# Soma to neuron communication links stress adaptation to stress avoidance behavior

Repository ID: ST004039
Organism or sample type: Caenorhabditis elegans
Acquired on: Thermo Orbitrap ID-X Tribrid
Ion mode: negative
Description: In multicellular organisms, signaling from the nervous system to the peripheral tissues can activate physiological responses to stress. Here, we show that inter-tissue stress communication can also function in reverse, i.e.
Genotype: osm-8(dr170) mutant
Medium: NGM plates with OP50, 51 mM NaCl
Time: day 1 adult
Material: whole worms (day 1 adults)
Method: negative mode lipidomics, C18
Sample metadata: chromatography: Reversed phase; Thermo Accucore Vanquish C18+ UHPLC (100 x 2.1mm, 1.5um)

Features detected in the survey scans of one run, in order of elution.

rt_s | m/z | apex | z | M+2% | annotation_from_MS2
640 | 796.653 | 4.8e6 | 1 | 13 |
640 | 795.646 | 2.7e5 | - | - |
640 | 878.655 | 2.7e5 | 1 | - |
644 | 712.492 | 7.4e5 | 1 | 11 | PE 34:3, C39H72NO8P [M-H]-
646 | 700.492 | 8.4e5 | 1 | 11 | PE 33:2, C38H72NO8P [M-H]-
647 | 738.507 | 9.7e5 | 1 | 13 | PE 36:4, C41H74NO8P [M-H]-
647 | 770.533 | 3.3e5 | 1 | - |
650 | 816.575 | 2.0e6 | 1 | 14 | PC 34:2, C42H80NO8P [M+CH3COO]-
650 | 773.533 | 7.3e5 | 1 | 12 | PG 36:2, C42H79O10P [M-H]-
652 | 892.606 | 2.5e5 | 1 | - | PC 40:6, C48H84NO8P [M+CH3COO]-
653 | 750.507 | 3.0e6 | 1 | 12 |
653 | 832.510 | 2.9e5 | 1 | - |
653 | 431.228 | 2.8e5 | - | - | C21H35O9-
656 | 726.507 | 2.6e5 | 1 | - | PE 35:3, C40H74NO8P [M-H]-
661 | 866.590 | 1.2e6 | 1 | 15 | PC 38:5, C46H82NO8P [M+CH3COO]-
663 | 700.324 | 3.5e5 | 1 | - |
666 | 878.590 | 5.4e6 | 1 | 17 | PC 39:6, C47H82NO8P [M+CH3COO]-
666 | 764.523 | 5.2e5 | 1 | 13 | PE 38:5, C43H76NO8P [M-H]-
666 | 960.593 | 3.7e5 | 1 | 20 |
672 | 774.528 | 3.5e5 | 1 | - |
675 | 854.590 | 1.1e6 | 1 | 17 | PC 37:4, C45H82NO8P [M+CH3COO]-
675 | 800.544 | 5.3e5 | 1 | 13 |
676 | 816.575 | 1.2e6 | 1 | 15 | PC 34:2, C42H80NO8P [M+CH3COO]-
678 | 750.507 | 1.9e6 | 1 | 13 | PE 37:5, C42H74NO8P [M-H]-
678 | 726.507 | 8.2e5 | 1 | 12 | PE 35:3, C40H74NO8P [M-H]-
679 | 688.492 | 1.3e6 | 1 | 10 |
682 | 842.590 | 5.3e6 | 1 | 15 |
684 | 804.575 | 1.3e6 | 1 | 14 |
684 | 924.593 | 3.2e5 | 1 | - |
691 | 714.507 | 1.1e6 | 1 | 9 | PE 34:2, C39H74NO8P [M-H]-
695 | 816.575 | 4.8e6 | 1 | 14 | PC 34:2, C42H80NO8P [M+CH3COO]-
695 | 726.507 | 6.7e5 | 1 | - |
696 | 898.578 | 4.0e5 | 1 | 18 |
699 | 738.507 | 5.5e5 | 1 | 11 | PE 36:4, C41H74NO8P [M-H]-
701 | 773.533 | 2.6e5 | 1 | - |
702 | 764.523 | 7.8e5 | 1 | 11 | PE 38:5, C43H76NO8P [M-H]-
705 | 854.590 | 8.5e5 | 1 | 15 | PC 37:4, C45H82NO8P [M+CH3COO]-
707 | 657.567 | 1.3e6 | 1 | 9 | C39H77O7-
707 | 776.522 | 8.3e5 | 1 | 13 | PE 39:6, C44H76NO8P [M-H]-
710 | 671.546 | 1.2e6 | 1 | 11 |
710 | 893.622 | 4.0e5 | 1 | 15 |
711 | 811.619 | 1.5e7 | 1 | 12 |
711 | 810.612 | 1.0e6 | - | - |
711 | 866.590 | 3.7e5 | 1 | - | PC 38:5, C46H82NO8P [M+CH3COO]-
713 | 752.523 | 4.5e5 | 1 | 13 | PE 37:4, C42H76NO8P [M-H]-
716 | 721.504 | 3.4e5 | 1 | 14 |
717 | 353.342 | 7.4e5 | 1 | - |
719 | 726.507 | 3.2e5 | 1 | - |
720 | 714.507 | 1.5e6 | 1 | 14 | PE 34:2, C39H74NO8P [M-H]-
720 | 676.492 | 3.8e5 | 1 | - | PE 31:0, C36H72NO8P [M-H]-
722 | 868.606 | 1.4e6 | 1 | 19 | PC 38:4, C46H84NO8P [M+CH3COO]-
725 | 740.523 | 2.9e6 | 1 | 12 |
725 | 880.606 | 1.1e6 | 1 | 16 | PC 39:5, C47H84NO8P [M+CH3COO]-
726 | 702.507 | 7.6e5 | 1 | 12 |
728 | 582.510 | 3.4e5 | 1 | - | C35H68NO5-
736 | 804.575 | 5.6e5 | 1 | 14 |
739 | 714.507 | 2.6e6 | 1 | 10 |
742 | 784.549 | 4.0e5 | 1 | 13 |
743 | 830.591 | 8.2e6 | 1 | 14 | PC 35:2, C43H82NO8P [M+CH3COO]-
745 | 671.546 | 8.8e5 | 1 | 11 |
745 | 912.593 | 4.6e5 | 1 | 18 |
745 | 787.548 | 4.4e5 | 1 | 13 | PG 37:2, C43H81O10P [M-H]-
751 | 752.523 | 8.3e5 | 1 | 19 | PE 37:4, C42H76NO8P [M-H]-
754 | 697.504 | 3.5e5 | 1 | 11 |
754 | 863.564 | 2.5e5 | 1 | 23 | PI 36:1, C45H85O13P [M-H]-
755 | 764.523 | 5.5e6 | 1 | - |
755 | 709.551 | 9.0e5 | 1 | 12 |
755 | 846.526 | 4.3e5 | 1 | - |
758 | 817.640 | 5.4e5 | 1 | 16 |
761 | 740.523 | 4.3e5 | 1 | 14 | PE 36:3, C41H76NO8P [M-H]-
763 | 880.606 | 1.1e6 | 1 | 17 | PC 39:5, C47H84NO8P [M+CH3COO]-
765 | 702.507 | 5.1e5 | 1 | 11 | PE 33:1, C38H74NO8P [M-H]-
766 | 766.539 | 7.5e5 | 1 | 12 |
768 | 778.538 | 3.5e5 | 1 | 14 | PE 39:5, C44H78NO8P [M-H]-
771 | 814.559 | 5.2e5 | 1 | 11 |
771 | 788.544 | 2.6e5 | 1 | - |
772 | 728.523 | 1.9e6 | 1 | 12 | PE 35:2, C40H76NO8P [M-H]-
774 | 690.507 | 3.8e5 | 1 | - | PE 32:0, C37H74NO8P [M-H]-
774 | 756.554 | 2.6e5 | 1 | 15 | C42H80NO8P [M-H]-
775 | 687.578 | 8.3e5 | 1 | 10 |
777 | 752.523 | 3.3e5 | 1 | - | PE 37:4, C42H76NO8P [M-H]-
780 | 784.549 | 3.5e5 | 1 | 11 |
783 | 702.507 | 2.5e6 | 1 | 10 | PE 33:1, C38H74NO8P [M-H]-
783 | 938.609 | 2.5e5 | 1 | - |
784 | 856.606 | 2.2e6 | 1 | 16 | PC 37:3, C45H84NO8P [M+CH3COO]-
784 | 596.526 | 2.5e5 | 1 | - | C34H67NO3 [M+CH3COO]-
787 | 728.523 | 4.2e6 | 1 | 13 |
787 | 818.591 | 1.4e6 | 1 | 16 |
789 | 775.549 | 2.5e6 | 1 | 14 | PG 36:1, C42H81O10P [M-H]-
790 | 723.520 | 2.6e5 | - | - |
792 | 844.606 | 5.9e6 | 1 | 14 | PC 36:2, C44H84NO8P [M+CH3COO]-
792 | 926.609 | 3.6e5 | 1 | 14 |
800 | 740.523 | 7.0e5 | 1 | - | PE 36:3, C41H76NO8P [M-H]-
806 | 367.358 | 1.1e6 | 1 | - |
807 | 786.564 | 4.8e5 | 1 | 13 |
807 | 778.538 | 4.4e5 | 1 | 15 | PE 39:5, C44H78NO8P [M-H]-
810 | 495.478 | 2.7e5 | 1 | - |
815 | 754.538 | 5.6e5 | 1 | - | PE 37:3, C42H78NO8P [M-H]-
816 | 766.538 | 7.9e5 | 1 | 12 |
816 | 802.559 | 3.8e5 | 1 | 12 |
818 | 818.591 | 2.7e5 | 1 | 14 |
819 | 870.622 | 4.9e5 | 1 | 18 | PC 38:3, C46H86NO8P [M+CH3COO]-
819 | 776.580 | 4.3e5 | 1 | 15 |
819 | 713.288 | 2.4e5 | 1 | - |
825 | 882.622 | 1.1e6 | 1 | 18 | PC 39:4, C47H86NO8P [M+CH3COO]-
825 | 685.504 | 3.6e5 | 1 | 11 |
829 | 748.528 | 3.3e6 | 1 | 13 | C43H75NO7P-
829 | 754.538 | 1.2e6 | 1 | 11 | PE 37:3, C42H78NO8P [M-H]-
829 | 939.664 | 3.2e5 | 1 | - |
832 | 770.569 | 3.3e5 | 1 | - | C43H82NO8P [M-H]-
832 | 798.526 | 2.7e5 | 1 | - |
833 | 716.523 | 4.2e6 | 1 | 11 |
833 | 778.538 | 6.0e5 | 1 | - | PE 39:5, C44H78NO8P [M-H]-
835 | 742.539 | 8.0e6 | 1 | 12 |
836 | 824.541 | 4.3e5 | 1 | 14 |
838 | 772.549 | 2.5e5 | 1 | - |
839 | 832.606 | 1.1e6 | 1 | 17 |
841 | 302.169 | 4.0e5 | - | - |
841 | 727.410 | 2.6e5 | 1 | 25 |
841 | 303.163 | 2.6e5 | - | - |
845 | 844.606 | 4.6e6 | 1 | 15 | PC 36:2, C44H84NO8P [M+CH3COO]-
845 | 301.166 | 3.2e6 | - | - |
845 | 361.187 | 5.6e5 | 1 | - | C17H29O8-
847 | 926.609 | 4.0e5 | 1 | 20 |
851 | 756.554 | 1.2e6 | 1 | 12 |
853 | 766.538 | 9.8e5 | 1 | 12 |
854 | 750.543 | 1.3e6 | 1 | 12 | C43H77NO7P-
856 | 782.556 | 1.6e6 | 1 | 12 |
857 | 833.638 | 1.4e6 | 1 | 14 |
859 | 716.523 | 1.6e6 | 1 | 11 | PE 34:1, C39H76NO8P [M-H]-
860 | 800.580 | 5.3e5 | 1 | 12 | C44H84NO9P [M-H]-
860 | 768.554 | 3.0e5 | 1 | - | C43H80NO8P [M-H]-
860 | 381.373 | 3.0e5 | 1 | - |
860 | 685.598 | 3.0e5 | 1 | - |
862 | 699.577 | 3.5e6 | 1 | 11 |
862 | 858.622 | 6.1e5 | 1 | - | PC 37:2, C45H86NO8P [M+CH3COO]-
862 | 832.606 | 5.3e5 | 1 | 19 |
862 | 774.564 | 4.2e5 | 1 | - |
865 | 780.554 | 5.2e5 | 1 | - |
868 | 699.520 | 1.4e6 | 1 | 13 |
868 | 724.528 | 5.4e5 | 1 | - | C41H75NO7P-
871 | 742.539 | 3.6e6 | 1 | 12 |
871 | 712.528 | 4.7e5 | 1 | 10 |
871 | 824.541 | 3.0e5 | 1 | - |
873 | 758.570 | 1.0e6 | 1 | 13 | C42H81NO8P-
873 | 704.523 | 8.0e5 | 1 | 9 | PE 33:0, C38H76NO8P [M-H]-
876 | 786.564 | 3.4e6 | 1 | 14 |
876 | 865.664 | 1.2e6 | 1 | 17 |
876 | 761.569 | 1.1e6 | 1 | 14 |
877 | 730.539 | 4.8e6 | 1 | 12 |
877 | 812.541 | 3.8e5 | 1 | 11 |
882 | 750.543 | 9.7e5 | 1 | 12 | C43H78NO7P [M-H]-
883 | 743.542 | 1.7e6 | - | - |
885 | 858.622 | 9.6e6 | 1 | 15 | PC 37:2, C45H86NO8P [M+CH3COO]-
885 | 381.373 | 8.6e5 | 1 | - |
885 | 832.606 | 5.7e5 | 1 | 14 | PC 35:1, C43H84NO8P [M+CH3COO]-
885 | 605.478 | 5.5e5 | 1 | - |
886 | 940.624 | 5.1e5 | 1 | 18 |
891 | 699.577 | 4.8e5 | 1 | - |
892 | 714.544 | 9.3e5 | 1 | 11 | C40H78NO7P [M-H]-
892 | 572.432 | 2.5e5 | 1 | - |
894 | 762.544 | 3.0e5 | 1 | - | C44H78NO7P [M-H]-
897 | 730.539 | 2.9e6 | 1 | 11 |
897 | 788.580 | 2.2e6 | 1 | 14 |
897 | 792.554 | 6.8e5 | 1 | 15 | PE 40:5, C45H80NO8P [M-H]-
897 | 757.557 | 3.9e5 | 1 | - |
899 | 595.542 | 1.1e6 | 1 | 6 | C36H71N2O4-
899 | 776.580 | 5.5e5 | 1 | 11 |
899 | 845.671 | 4.7e5 | 1 | - |
900 | 726.544 | 1.6e6 | 1 | 12 | C41H77NO7P-
903 | 768.554 | 1.2e6 | 1 | 12 | PE 38:3, C43H80NO8P [M-H]-
905 | 817.643 | 6.8e5 | 1 | 16 | C45H90N2O8P-
905 | 752.559 | 5.5e5 | 1 | 14 |
906 | 700.528 | 7.6e5 | 1 | - | C39H76NO7P [M-H]-
906 | 884.637 | 4.4e5 | 1 | 17 | PC 39:3, C47H88NO8P [M+CH3COO]-
906 | 872.637 | 3.9e5 | 1 | 18 | PC 38:2, C46H88NO8P [M+CH3COO]-
906 | 687.520 | 3.0e5 | 1 | - |
911 | 750.543 | 1.9e6 | 1 | - | C43H77NO7P-
911 | 718.539 | 4.6e5 | 1 | - | PE 34:0, C39H78NO8P [M-H]-
912 | 740.559 | 1.5e6 | 1 | 15 |
912 | 715.609 | 1.3e6 | 1 | 13 |
915 | 742.539 | 4.4e5 | 1 | - |
915 | 838.557 | 3.5e5 | 1 | - |
917 | 756.554 | 9.5e6 | 1 | 12 |
917 | 728.559 | 2.1e6 | 1 | 10 |
917 | 815.543 | 2.5e5 | 1 | - |
918 | 847.653 | 6.8e6 | 1 | 14 |
918 | 730.539 | 4.9e6 | 1 | 11 |
918 | 830.635 | 1.2e6 | 1 | 14 | C44H85NO9 [M+CH3COO]-
918 | 613.486 | 6.1e5 | 1 | - |
918 | 571.494 | 4.8e5 | 1 | - |
920 | 846.622 | 1.6e6 | 1 | 15 | PC 36:1, C44H86NO8P [M+CH3COO]-
920 | 929.656 | 3.5e5 | 1 | - |
920 | 700.528 | 2.8e5 | - | - |
924 | 687.520 | 2.4e5 | - | - |
926 | 702.544 | 2.0e6 | 1 | 12 |
926 | 715.575 | 3.4e5 | 1 | - |
927 | 395.389 | 8.4e5 | 1 | - |
927 | 800.580 | 2.7e5 | 1 | - | C44H84NO9P [M-H]-
929 | 726.544 | 7.8e6 | 1 | - | C41H78NO7P [M-H]-
